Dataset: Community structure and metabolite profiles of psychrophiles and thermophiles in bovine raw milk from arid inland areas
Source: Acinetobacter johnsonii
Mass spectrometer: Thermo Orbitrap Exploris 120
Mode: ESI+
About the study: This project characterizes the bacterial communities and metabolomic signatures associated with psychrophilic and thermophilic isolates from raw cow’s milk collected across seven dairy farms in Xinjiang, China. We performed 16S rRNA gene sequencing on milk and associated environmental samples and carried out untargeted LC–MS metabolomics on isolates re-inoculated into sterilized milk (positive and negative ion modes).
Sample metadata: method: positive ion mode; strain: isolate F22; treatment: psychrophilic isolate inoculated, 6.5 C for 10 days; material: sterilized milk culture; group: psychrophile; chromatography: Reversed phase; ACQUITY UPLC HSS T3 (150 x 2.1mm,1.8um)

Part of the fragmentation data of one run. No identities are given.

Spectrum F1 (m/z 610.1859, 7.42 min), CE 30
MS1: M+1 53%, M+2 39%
strong (>30%): 355.071 285.010 73.047 299.062 239.096
medium (5-30%): 221.085 91.057 497.274 549.241 356.071 418.997 149.045 114.074 167.056

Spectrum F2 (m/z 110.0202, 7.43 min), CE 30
strong (>30%): 87.004 77.999 110.020 42.034
medium (5-30%): 88.004
weak (<5%): 99.014

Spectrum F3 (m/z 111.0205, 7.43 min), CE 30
strong (>30%): 87.004 77.999
medium (5-30%): 42.034 88.004 111.020 99.014 90.008
weak (<5%): 89.002

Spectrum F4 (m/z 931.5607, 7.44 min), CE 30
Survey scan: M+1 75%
strong (>30%): 565.246 566.253 621.236 635.252 653.262 593.241 575.231 603.226 517.225
medium (5-30%): 561.215 594.247 579.225 622.241 620.229

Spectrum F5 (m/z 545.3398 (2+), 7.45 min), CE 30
strong (>30%): 333.152
medium (5-30%): 334.156 331.137 363.161 121.065 121.102 332.155 135.117 375.161

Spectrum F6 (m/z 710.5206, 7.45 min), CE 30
strong (>30%): 496.271 552.334 497.274 495.267 553.337
medium (5-30%): 440.208 608.396 551.331 439.205 609.400
weak (<5%): 441.211

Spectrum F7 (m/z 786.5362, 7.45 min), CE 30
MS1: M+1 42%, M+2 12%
strong (>30%): 124.087 495.268 184.074
medium (5-30%): 551.330 786.528 439.204 496.270 607.394 552.336

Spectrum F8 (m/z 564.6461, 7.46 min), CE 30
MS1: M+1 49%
strong (>30%): 564.646
weak (<5%): 282.280 310.312

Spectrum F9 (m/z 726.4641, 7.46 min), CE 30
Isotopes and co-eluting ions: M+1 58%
strong (>30%): 89.060 685.436 333.152 133.086 87.045 488.394

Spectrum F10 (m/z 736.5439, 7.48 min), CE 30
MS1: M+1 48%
strong (>30%): 495.265 380.316 89.060 717.614 472.363 551.325 500.395 236.149 95.085
medium (5-30%): 109.120 439.394 81.946 284.193

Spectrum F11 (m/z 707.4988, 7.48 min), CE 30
strong (>30%): 495.267 551.330
medium (5-30%): 707.498 496.271 607.393 439.205 552.333

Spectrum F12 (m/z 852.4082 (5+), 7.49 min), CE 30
strong (>30%): 911.631 795.549 737.505 969.671 641.438 612.414 1027.719 699.478 679.462 1085.761 970.679 670.461 728.499 912.632

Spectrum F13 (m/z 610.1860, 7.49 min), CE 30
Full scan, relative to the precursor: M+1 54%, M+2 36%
strong (>30%): 355.071 285.011 73.047 299.063 239.096 91.058
medium (5-30%): 221.085 549.241 497.273 167.056 418.996 114.074 149.045 356.072

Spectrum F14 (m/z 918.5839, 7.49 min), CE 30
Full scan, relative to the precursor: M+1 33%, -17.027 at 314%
strong (>30%): 579.259 580.264 607.255 551.260 608.260 552.271 639.277 565.246 640.280 566.249 550.254 611.277 547.235 610.273

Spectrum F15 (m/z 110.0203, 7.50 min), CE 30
strong (>30%): 72.047 98.298 47.954 42.062 85.240

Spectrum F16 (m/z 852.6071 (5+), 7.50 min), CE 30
strong (>30%): 1839.732 2576.913 2430.355 993.227 1809.418 2479.064 1857.144 2178.609 1520.488 2273.940 2221.335 1431.584 2786.297 2029.269

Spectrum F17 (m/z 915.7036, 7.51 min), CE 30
strong (>30%): 268.857 268.081 111.173
